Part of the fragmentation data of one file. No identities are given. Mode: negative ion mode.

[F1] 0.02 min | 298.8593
53.2631 / 439, 91.3166 / 999, 93.1559 / 542, 97.1833 / 568, 139.6735 / 519, 280.8107 / 743

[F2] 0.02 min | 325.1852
164.0633 / 17, 197.0416 / 19, 224.7848 / 18, 225.7489 / 18, 289.3537 / 17, 325.1845 / 999

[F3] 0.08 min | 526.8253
54.9174 / 25, 61.9900 / 27, 91.9977 / 30, 198.8655 / 31, 222.1022 / 24, 248.0773 / 28, 249.7397 / 29, 261.1017 / 29, 287.6897 / 29, 294.8499 / 190, 298.7954 / 26, 312.8601 / 999, 330.8703 / 566

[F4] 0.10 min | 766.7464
88.0792 / 146, 96.9695 / 289, 160.8979 / 194, 186.8073 / 180, 426.9051 / 184, 436.7895 / 999, 454.7993 / 238, 472.8148 / 346

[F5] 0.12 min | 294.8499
73.0873 / 965, 75.9589 / 964, 89.0566 / 872, 146.0048 / 999, 188.0609 / 889

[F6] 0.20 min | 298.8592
159.9798 / 794, 259.0367 / 999

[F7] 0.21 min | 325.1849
60.9268 / 11, 105.0888 / 11, 136.1709 / 12, 155.0807 / 13, 169.9447 / 11, 183.0121 / 23, 325.1845 / 999

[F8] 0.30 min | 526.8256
83.1115 / 30, 87.8803 / 38, 105.9504 / 27, 108.1179 / 34, 294.8492 / 246, 312.8598 / 999, 322.6969 / 32, 330.8707 / 556

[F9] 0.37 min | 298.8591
143.1798 / 866, 160.1571 / 999

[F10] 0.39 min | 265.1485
96.9601 / 315, 265.1482 / 999

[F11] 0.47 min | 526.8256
98.8664 / 34, 176.0828 / 30, 179.9006 / 37, 289.0367 / 38, 294.8496 / 235, 312.8605 / 999, 314.8688 / 38, 330.8712 / 471

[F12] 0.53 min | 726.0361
78.9588 / 116, 180.9079 / 36, 198.9185 / 148, 216.9296 / 38, 240.9288 / 105, 282.0376 / 121, 300.0474 / 34, 300.9491 / 40, 312.9492 / 53, 362.0023 / 37, 384.9836 / 57, 401.9969 / 437, 424.9766 / 204, 444.0108 / 180, 585.0532 / 118, 606.0757 / 103, 628.0585 / 999, 629.0615 / 36

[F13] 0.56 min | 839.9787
61.9768 / 476, 73.9275 / 492, 80.1156 / 509, 228.2175 / 619, 244.9921 / 584, 312.9608 / 557, 385.9269 / 631, 430.9666 / 589, 644.0207 / 999

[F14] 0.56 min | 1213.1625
87.8881 / 28, 158.9251 / 24, 201.8252 / 24, 212.9740 / 23, 264.0231 / 22, 272.9572 / 50, 282.0096 / 22, 282.0372 / 147, 292.2567 / 22, 300.0501 / 34, 323.0293 / 24, 362.0052 / 113, 384.9852 / 298, 402.9953 / 148, 606.0755 / 999, 606.1722 / 38, 734.5972 / 24, 799.2278 / 24

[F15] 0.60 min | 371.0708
92.9280 / 387, 102.9569 / 90, 112.9863 / 28, 167.0451 / 38, 168.0278 / 471, 171.1928 / 24, 173.9177 / 22, 176.9103 / 28, 234.8692 / 308, 235.0317 / 146, 236.0153 / 999, 244.8986 / 40, 288.1076 / 23, 304.0041 / 111, 365.3502 / 26

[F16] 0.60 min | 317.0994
112.9858 / 999, 180.9733 / 46

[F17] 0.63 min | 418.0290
112.9857 / 189, 128.0351 / 59, 160.0076 / 107, 167.0438 / 20, 181.9895 / 239, 198.0757 / 24, 199.0164 / 75, 214.0491 / 51, 304.0531 / 371, 316.0526 / 109, 344.0323 / 44, 350.0408 / 999, 351.0424 / 37, 372.0225 / 48

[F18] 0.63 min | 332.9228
112.9858 / 999, 180.9732 / 41

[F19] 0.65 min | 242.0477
78.9586 / 21, 89.0243 / 45, 100.9679 / 210, 132.0858 / 21, 168.0279 / 87, 168.0433 / 43, 174.0595 / 999, 174.1080 / 39, 175.0625 / 31, 242.0471 / 99

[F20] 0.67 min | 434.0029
87.0390 / 159, 116.9719 / 148, 169.1954 / 159, 181.9893 / 204, 222.9182 / 146, 228.8044 / 151, 304.0538 / 495, 310.7051 / 144, 350.0400 / 999, 366.0160 / 181

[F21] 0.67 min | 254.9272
78.9588 / 265, 102.9569 / 100, 112.9858 / 82, 186.9392 / 999, 187.0979 / 22

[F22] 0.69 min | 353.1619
87.8882 / 16, 96.9695 / 71, 105.9265 / 19, 107.1102 / 17, 138.1355 / 19, 153.1497 / 19, 174.0595 / 19, 187.0425 / 16, 191.1067 / 20, 198.9185 / 26, 216.9283 / 41, 217.0876 / 309, 235.1307 / 18, 240.0852 / 23, 299.0273 / 18, 353.1610 / 999

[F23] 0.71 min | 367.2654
60.8550 / 125, 64.4844 / 133, 70.5557 / 146, 105.4468 / 227, 160.5936 / 161, 367.2642 / 999

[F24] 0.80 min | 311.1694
90.9898 / 20, 168.9895 / 34, 278.9196 / 22, 311.1692 / 999

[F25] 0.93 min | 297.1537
78.9587 / 16, 135.8053 / 18, 176.9362 / 217, 190.4916 / 15, 225.5018 / 19, 269.5391 / 18, 297.1533 / 999

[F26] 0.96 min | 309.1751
91.3170 / 21, 96.9602 / 110, 262.8334 / 7, 309.1748 / 999

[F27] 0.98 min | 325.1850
79.7211 / 13, 87.8630 / 13, 88.1534 / 13, 96.5891 / 14, 131.7722 / 16, 296.4495 / 17, 325.1844 / 999

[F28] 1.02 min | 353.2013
78.9585 / 10, 96.9601 / 103, 96.9694 / 74, 133.8817 / 6, 198.9183 / 64, 216.9287 / 43, 353.2005 / 999

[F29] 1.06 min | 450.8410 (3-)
96.9696 / 183, 121.5382 / 45, 146.4333 / 46, 146.7679 / 38, 170.9415 / 39, 198.9182 / 452, 216.9283 / 999, 312.8595 / 50, 316.8403 / 539, 334.8508 / 633, 352.8615 / 229, 353.2006 / 405, 396.7977 / 176, 414.8089 / 194, 575.4714 / 40, 645.4968 / 43, 801.6370 / 43, 1129.1910 / 48

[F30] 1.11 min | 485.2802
54.1297 / 12, 54.4188 / 12, 55.1037 / 16, 61.4229 / 15, 63.6342 / 15, 65.7746 / 13, 71.1217 / 14, 71.4080 / 15, 90.4435 / 15, 96.1964 / 15, 96.9599 / 57, 110.4484 / 17, 110.7121 / 16, 142.3288 / 15, 179.2526 / 15, 219.4021 / 18, 313.4795 / 18, 485.2798 / 999

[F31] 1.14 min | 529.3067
50.0710 / 15, 51.9912 / 16, 84.0207 / 18, 96.9600 / 37, 99.9383 / 19, 173.0333 / 20, 470.1408 / 20, 529.3055 / 999

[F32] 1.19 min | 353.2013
78.9591 / 35, 96.9602 / 110, 96.9696 / 274, 172.1895 / 32, 193.0854 / 31, 198.9184 / 259, 216.9281 / 169, 220.0475 / 29, 254.9462 / 31, 316.8394 / 50, 353.2004 / 999

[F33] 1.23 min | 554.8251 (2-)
89.1796 / 108, 96.9698 / 184, 169.4912 / 103, 216.9281 / 676, 276.6918 / 110, 300.8659 / 212, 318.8760 / 230, 335.6753 / 112, 336.8868 / 120, 340.8580 / 159, 402.8131 / 999, 420.8261 / 807, 438.8367 / 592, 448.2198 / 120, 456.8445 / 212, 471.5568 / 100, 651.7909 / 106, 713.7394 / 110

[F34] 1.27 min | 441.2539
69.9628 / 46, 96.9600 / 82, 116.9698 / 46, 280.2561 / 53, 305.7910 / 52, 330.9376 / 63, 400.0519 / 54, 439.1290 / 62, 441.2539 / 999

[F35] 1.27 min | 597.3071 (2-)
83.1296 / 48, 94.8487 / 46, 96.5378 / 55, 108.2009 / 51, 109.4777 / 47, 152.9960 / 662, 163.2669 / 53, 173.2669 / 49, 176.9350 / 50, 192.4411 / 47, 223.0020 / 62, 241.0116 / 187, 281.2494 / 523, 315.0482 / 257, 405.5189 / 50, 442.6664 / 65, 597.3066 / 999, 972.0970 / 82

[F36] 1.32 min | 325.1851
213.5915 / 11, 325.1847 / 999

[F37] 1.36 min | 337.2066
78.9587 / 112, 96.9603 / 102, 96.9696 / 212, 139.8254 / 10, 180.9077 / 14, 198.9180 / 194, 216.9291 / 112, 230.2754 / 10, 282.8558 / 35, 300.8667 / 158, 318.8764 / 16, 337.2058 / 999

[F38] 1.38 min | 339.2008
59.3984 / 18, 65.4229 / 19, 65.9328 / 19, 71.6309 / 17, 73.3568 / 16, 77.6722 / 16, 77.7114 / 18, 85.0984 / 20, 91.3164 / 34, 92.6462 / 18, 222.3283 / 19, 339.2003 / 999

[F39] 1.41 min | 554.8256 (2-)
96.9696 / 136, 113.4131 / 87, 118.6522 / 75, 121.7738 / 80, 180.3121 / 92, 198.9181 / 121, 216.9286 / 418, 300.8650 / 152, 312.1553 / 99, 318.8770 / 574, 402.8159 / 643, 420.8239 / 999, 438.8350 / 518, 456.8466 / 191, 557.5471 / 100, 728.0390 / 109

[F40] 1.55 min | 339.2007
122.9931 / 24, 248.8843 / 25, 273.3059 / 26, 339.2000 / 999

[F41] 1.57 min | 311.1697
62.0095 / 9, 78.0724 / 8, 276.3134 / 9, 311.1691 / 999

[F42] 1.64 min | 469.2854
96.9599 / 51, 100.9759 / 11, 126.9381 / 15, 194.0257 / 14, 223.9801 / 13, 261.3273 / 13, 296.1066 / 14, 352.8133 / 14, 469.2844 / 999

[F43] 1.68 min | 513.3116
59.9163 / 18, 96.9601 / 48, 135.9239 / 23, 298.8582 / 40, 316.8690 / 39, 345.6526 / 25, 378.2323 / 20, 402.9382 / 24, 510.1850 / 22, 513.3110 / 999

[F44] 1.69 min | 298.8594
51.5312 / 808, 65.1767 / 746, 71.6229 / 859, 76.3812 / 813, 79.4790 / 851, 81.4900 / 802, 197.1546 / 999

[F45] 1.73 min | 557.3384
96.9596 / 40, 137.8977 / 29, 535.9579 / 29, 539.7678 / 30, 557.3373 / 999

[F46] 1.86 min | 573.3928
63.0331 / 29, 96.9696 / 64, 224.0685 / 55, 243.9597 / 34, 288.2930 / 999, 289.2967 / 44, 386.7378 / 35, 513.3705 / 522

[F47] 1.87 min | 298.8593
55.9381 / 604, 96.0224 / 812, 190.0962 / 999

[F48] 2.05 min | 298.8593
64.4633 / 875, 74.4392 / 838, 100.8484 / 919, 106.5743 / 999, 109.6159 / 850, 127.5841 / 890

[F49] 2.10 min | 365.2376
65.0326 / 19, 96.9601 / 51, 242.7535 / 21, 365.2369 / 999

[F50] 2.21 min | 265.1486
96.9601 / 296, 265.1481 / 999

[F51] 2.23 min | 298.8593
53.5868 / 870, 54.0054 / 820, 78.2627 / 933, 117.5552 / 999

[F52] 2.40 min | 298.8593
87.8832 / 893, 177.8440 / 999

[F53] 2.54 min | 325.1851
89.0056 / 11, 129.0463 / 10, 183.0126 / 22, 216.0984 / 11, 244.8615 / 18, 247.8844 / 10, 306.8154 / 23, 325.1844 / 999

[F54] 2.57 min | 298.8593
99.8947 / 219, 203.1642 / 226, 280.8088 / 999

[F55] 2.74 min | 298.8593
55.9247 / 85, 59.9411 / 82, 78.9588 / 170, 86.0706 / 66, 96.8836 / 78, 166.8440 / 81, 280.8096 / 999

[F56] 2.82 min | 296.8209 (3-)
78.9587 / 113, 176.9361 / 157, 178.8851 / 25, 196.8950 / 32, 216.8539 / 44, 278.8099 / 999, 279.8094 / 55, 296.8204 / 172

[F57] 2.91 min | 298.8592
78.9594 / 85, 86.9923 / 86, 115.0494 / 98, 117.1540 / 86, 167.0073 / 93, 226.9401 / 95, 238.1053 / 100, 279.1479 / 108, 280.8097 / 999

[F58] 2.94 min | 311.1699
102.0276 / 11, 127.1521 / 13, 195.0200 / 11, 224.8634 / 12, 311.1691 / 999

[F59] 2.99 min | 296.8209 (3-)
78.9586 / 94, 176.9361 / 194, 196.8952 / 35, 216.8537 / 58, 278.8097 / 999, 279.8096 / 44, 296.8204 / 185

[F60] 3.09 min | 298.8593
52.9199 / 105, 78.9587 / 198, 156.9989 / 119, 172.9887 / 121, 251.9550 / 121, 280.8087 / 999

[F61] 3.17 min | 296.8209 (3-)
78.9586 / 108, 176.9360 / 256, 216.8538 / 52, 278.8097 / 999, 279.8102 / 53, 296.8199 / 172

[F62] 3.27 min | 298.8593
56.9648 / 128, 112.9899 / 162, 280.8096 / 999, 280.8419 / 191

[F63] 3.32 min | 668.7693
77.9555 / 186, 96.9695 / 325, 130.1183 / 206, 135.9156 / 256, 194.9477 / 243, 256.1653 / 257, 318.8761 / 304, 364.2122 / 247, 436.7901 / 999, 541.2237 / 276, 596.2493 / 240

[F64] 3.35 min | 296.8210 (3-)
78.9587 / 109, 176.9361 / 260, 196.8952 / 40, 216.8542 / 51, 278.8098 / 999, 279.8109 / 59, 296.8206 / 179

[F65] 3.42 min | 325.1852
83.0896 / 9, 186.0941 / 11, 325.1846 / 999

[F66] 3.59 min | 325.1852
90.9146 / 9, 139.0220 / 10, 170.2141 / 9, 173.1172 / 10, 183.0132 / 20, 325.1846 / 999

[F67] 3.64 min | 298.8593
50.8987 / 162, 78.9587 / 284, 280.8090 / 999

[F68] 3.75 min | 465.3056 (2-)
68.6584 / 31, 71.6416 / 32, 84.3783 / 37, 86.7219 / 33, 96.9601 / 47, 118.8572 / 34, 139.8507 / 46, 150.6006 / 39, 169.4630 / 36, 206.0267 / 41, 277.7927 / 34, 445.7287 / 41, 465.3041 / 999

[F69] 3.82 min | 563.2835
96.9601 / 100, 465.3046 / 999, 466.3087 / 69

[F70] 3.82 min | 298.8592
106.0179 / 418, 127.0664 / 486, 132.0651 / 425, 232.7314 / 478, 267.2620 / 430, 280.8094 / 999, 298.8598 / 533

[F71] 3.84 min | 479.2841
96.9601 / 999, 479.2852 / 144

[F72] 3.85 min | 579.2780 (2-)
96.9601 / 56, 481.2998 / 999, 482.3038 / 56

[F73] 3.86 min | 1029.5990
465.3048 / 999

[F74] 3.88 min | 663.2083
96.9698 / 20, 178.8845 / 179, 196.8950 / 999, 465.3088 / 20, 542.2332 / 22

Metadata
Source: Homo sapiens
MS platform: Thermo Q Exactive Orbitrap
Strain: LNCaP AI
Extract: butanol-methanol (1:1)
Material: LNCaP AI cells
Method: negative polarity, reversed-phase C18
Run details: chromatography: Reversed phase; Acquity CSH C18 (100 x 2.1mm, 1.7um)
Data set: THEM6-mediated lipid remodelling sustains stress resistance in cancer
